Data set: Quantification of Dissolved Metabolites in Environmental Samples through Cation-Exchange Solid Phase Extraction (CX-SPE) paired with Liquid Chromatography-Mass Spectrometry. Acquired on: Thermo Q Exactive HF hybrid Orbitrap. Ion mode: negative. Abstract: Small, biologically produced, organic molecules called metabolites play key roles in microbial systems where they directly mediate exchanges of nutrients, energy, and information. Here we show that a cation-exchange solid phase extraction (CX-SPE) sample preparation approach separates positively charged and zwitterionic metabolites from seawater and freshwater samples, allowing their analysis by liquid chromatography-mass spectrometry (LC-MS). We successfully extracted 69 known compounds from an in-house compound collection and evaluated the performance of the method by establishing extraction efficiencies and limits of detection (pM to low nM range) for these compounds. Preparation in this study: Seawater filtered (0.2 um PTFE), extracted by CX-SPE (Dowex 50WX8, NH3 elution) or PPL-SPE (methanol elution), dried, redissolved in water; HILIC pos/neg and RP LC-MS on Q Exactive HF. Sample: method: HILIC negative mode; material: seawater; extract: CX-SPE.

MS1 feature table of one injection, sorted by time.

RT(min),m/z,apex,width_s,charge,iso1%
1.02,114.019,1.2e5,86,-,-
1.02,76.003,6.3e4,13,-,-
1.02,152.071,5.6e4,80,-,-
1.02,116.959,4.0e4,43,-,-
1.02,379.138,3.9e4,28,-,-
1.02,124.001,3.7e4,7,-,-
1.02,99.008,3.6e4,27,-,-
1.06,250.145,4.7e4,20,-,-
1.06,113.023,3.6e4,13,-,-
1.09,378.146,6.0e4,68,-,-
1.09,113.060,5.0e4,61,-,-
1.09,208.043,4.0e4,23,-,-
1.09,74.961,3.8e4,10,-,-
1.10,227.220,5.7e4,9,-,-
1.10,108.021,3.5e4,16,-,-
1.12,136.991,6.1e4,61,-,-
1.12,61.007,3.7e4,11,-,-
1.14,102.055,9.1e4,61,-,-
1.14,312.012,7.2e4,80,-,-
1.14,248.080,4.3e4,23,-,-
1.15,158.126,4.5e4,72,-,-
1.17,61.027,6.3e4,16,-,-
1.17,178.054,4.9e4,43,-,-
1.17,285.271,4.3e4,40,-,-
1.17,183.004,4.3e4,25,-,-
1.17,266.116,3.7e4,7,-,-
1.18,123.067,2.6e5,7,-,-
1.18,108.019,2.2e5,4,-,-
1.18,104.024,1.9e5,4,-,-
1.18,121.040,1.7e5,9,-,-
1.18,84.019,1.2e5,5,-,-
1.18,248.054,1.0e5,82,-,-
1.18,239.105,9.9e4,9,-,-
1.18,137.046,8.9e4,9,-,-
1.18,138.030,7.1e4,12,-,-
1.18,139.051,7.0e4,34,-,-
1.18,94.004,6.6e4,10,-,-
1.18,93.028,6.5e4,4,-,-
1.18,158.035,4.3e4,9,-,-
1.18,395.091,4.2e4,18,-,-
1.18,149.054,4.1e4,20,-,-
1.18,115.014,3.9e4,8,-,-
1.18,137.054,3.8e4,6,-,-
1.18,177.042,3.6e4,14,-,-
1.18,179.093,3.6e4,11,-,-
1.20,235.954,3.7e4,20,-,-
1.20,126.904,3.5e4,13,-,-
1.22,227.216,5.8e4,9,-,-
1.22,170.082,4.3e4,79,-,-
1.25,122.035,2.2e5,4,-,-
1.26,208.934,8.4e4,59,-,-
1.26,471.944,3.8e4,6,-,-
1.28,168.030,4.0e4,13,-,-
1.28,173.957,3.7e4,21,-,-
1.29,61.005,4.3e4,13,-,-
1.29,210.932,3.5e4,9,-,-
1.34,265.148,9.1e4,18,-,-
1.34,297.154,8.1e4,82,-,-
1.34,379.069,4.9e4,7,-,-
1.36,149.083,9.3e4,11,-,-
1.36,123.019,6.6e4,10,-,-
1.36,334.182,6.0e4,6,-,-
1.36,87.019,5.0e4,11,-,-
1.36,107.061,3.8e4,11,-,-
1.36,100.998,3.7e4,4,-,-
1.36,179.093,3.7e4,8,-,-
1.38,146.046,6.5e4,16,-,-
1.38,279.161,5.7e4,6,-,-
1.38,211.062,5.2e4,13,-,-
1.38,191.057,5.2e4,10,-,-
1.38,313.079,5.1e4,6,-,-
1.38,241.085,4.3e4,10,-,-
1.39,222.077,2.6e5,7,-,-
1.39,165.040,1.8e5,10,-,-
1.39,76.003,8.7e4,6,-,-
1.39,252.088,8.5e4,9,-,-
1.39,421.112,7.0e4,10,-,-
1.39,134.864,6.1e4,28,-,-
1.39,193.073,6.0e4,36,-,-
1.39,227.208,5.8e4,12,-,-
1.39,158.016,4.8e4,9,-,-
1.39,111.008,4.6e4,32,-,-
1.39,132.039,4.5e4,12,-,-
1.39,132.020,4.4e4,15,-,-
1.39,83.043,4.4e4,7,-,-
1.39,96.044,4.3e4,16,-,-
1.39,223.029,4.3e4,8,-,-
1.39,265.158,4.1e4,14,-,-
1.39,393.082,3.8e4,6,-,-
1.39,126.030,3.8e4,8,-,-
1.39,134.054,3.6e4,17,-,-
1.41,239.129,2.1e5,10,-,-
1.41,337.907,1.1e5,82,-,-
1.41,132.867,9.3e4,53,-,-
1.41,166.014,4.0e4,12,-,-
1.42,212.979,1.7e5,5,-,-
1.42,236.106,4.9e4,6,-,-
1.42,167.836,4.4e4,68,-,-
1.44,227.990,2.9e5,7,-,-
1.44,326.086,2.0e5,9,-,-
1.44,281.119,1.4e5,8,-,-
1.44,224.056,1.0e5,6,-,-
1.44,221.155,7.5e4,10,-,-
1.44,207.139,6.9e4,7,-,-
1.44,294.066,4.1e4,4,-,-
1.44,139.062,3.7e4,13,-,-
1.44,169.061,3.7e4,5,-,-
1.44,152.082,3.7e4,10,-,-
1.45,210.041,1.8e5,6,-,-
1.45,211.036,1.4e5,6,-,-
1.45,119.024,1.4e5,12,-,-
1.45,158.047,1.3e5,9,-,-
1.45,193.090,1.0e5,5,-,-
1.45,219.139,9.5e4,5,-,-
1.45,181.159,8.9e4,5,-,-
1.45,119.036,6.5e4,7,-,-
1.45,201.149,6.5e4,5,-,-
1.45,241.181,6.2e4,4,-,-
1.45,150.030,5.5e4,10,-,-
1.45,229.018,5.4e4,4,-,-
1.45,213.186,5.3e4,7,-,-
1.45,247.098,5.3e4,7,-,-
1.45,301.145,5.0e4,6,-,-
1.45,421.170,4.7e4,78,-,-
1.45,151.039,4.3e4,11,-,-
1.45,298.073,4.3e4,5,-,-
1.45,162.030,4.3e4,19,-,-
1.45,205.073,4.1e4,15,-,-
1.45,240.089,3.5e4,17,-,-
1.47,295.098,5.4e4,5,-,-
1.47,100.003,5.4e4,21,-,-
1.47,275.129,3.7e4,8,-,-
1.48,237.129,2.2e5,5,-,-
1.48,255.103,2.0e5,6,-,-
1.48,281.151,1.4e5,7,-,-
1.48,278.119,1.3e5,7,-,-
1.48,315.070,8.1e4,6,-,-
1.48,269.083,8.0e4,5,-,-
1.48,261.114,6.5e4,8,-,-
1.48,271.156,5.0e4,7,-,-
1.48,260.130,4.8e4,78,-,-
1.48,269.176,3.8e4,4,-,-
1.50,187.133,2.0e5,6,-,-
1.50,80.011,1.8e5,86,-,-
1.50,267.161,1.3e5,8,-,-
1.50,279.103,1.2e5,4,-,-
1.50,196.064,1.0e5,8,-,-
1.52,119.061,2.2e5,15,-,-
1.52,225.089,1.9e5,7,-,-
1.52,156.056,1.4e5,8,-,-
1.52,96.984,1.0e5,45,-,-
1.53,61.027,1.2e5,8,-,-
1.55,77.968,1.8e5,5,-,-
1.55,301.055,1.4e5,5,-,-
1.56,61.017,1.3e5,6,-,-
1.58,89.013,2.6e5,9,-,-
1.58,238.109,2.5e5,278,-,-
1.60,211.846,2.7e5,6,-,-
1.60,116.934,2.6e5,42,-,-
1.60,63.960,2.5e5,12,-,-
1.61,167.053,2.4e5,18,-,-
1.63,199.134,2.8e5,12,-,-
1.63,182.028,2.1e5,10,-,-
1.64,169.123,2.3e5,13,-,-
1.66,142.004,1.8e5,12,-,-
1.69,250.037,2.8e5,10,-,-
1.69,148.952,2.3e5,207,-,-
1.69,196.064,1.9e5,6,-,-
1.70,61.017,2.0e5,7,-,-
1.72,207.081,2.4e5,5,-,-
1.72,96.008,1.3e5,8,-,-
1.73,89.013,2.1e5,6,-,-
1.73,165.019,1.8e5,7,-,-
1.73,159.102,1.8e5,6,-,-
1.73,61.036,1.1e5,24,-,-
1.73,134.894,1.1e5,22,-,-
1.73,119.034,1.0e5,6,-,-
1.75,201.113,1.6e5,6,-,-
1.75,196.171,1.2e5,5,-,-
1.75,112.998,8.6e4,6,-,-
1.76,162.067,2.9e5,12,-,-
1.76,67.029,2.7e5,6,-,-
1.76,97.040,2.5e5,6,-,-
1.76,134.071,2.2e5,6,-,-
1.76,69.008,1.9e5,8,-,-
1.76,161.083,1.8e5,10,-,-
1.76,111.019,1.7e5,6,-,-
1.76,146.035,1.6e5,8,-,-
1.76,173.046,1.6e5,6,-,-
1.76,225.089,1.4e5,11,-,-
1.76,74.024,1.2e5,9,-,-
1.76,84.008,1.1e5,185,-,-
1.76,98.035,1.1e5,6,-,-
1.76,135.030,8.6e4,6,-,-
1.76,117.019,7.1e4,8,-,-
1.76,139.051,6.9e4,6,-,-
1.78,116.024,2.8e5,5,-,-
1.78,149.046,2.7e5,7,-,-
1.78,119.061,2.6e5,12,-,-
1.78,189.078,2.6e5,11,-,-
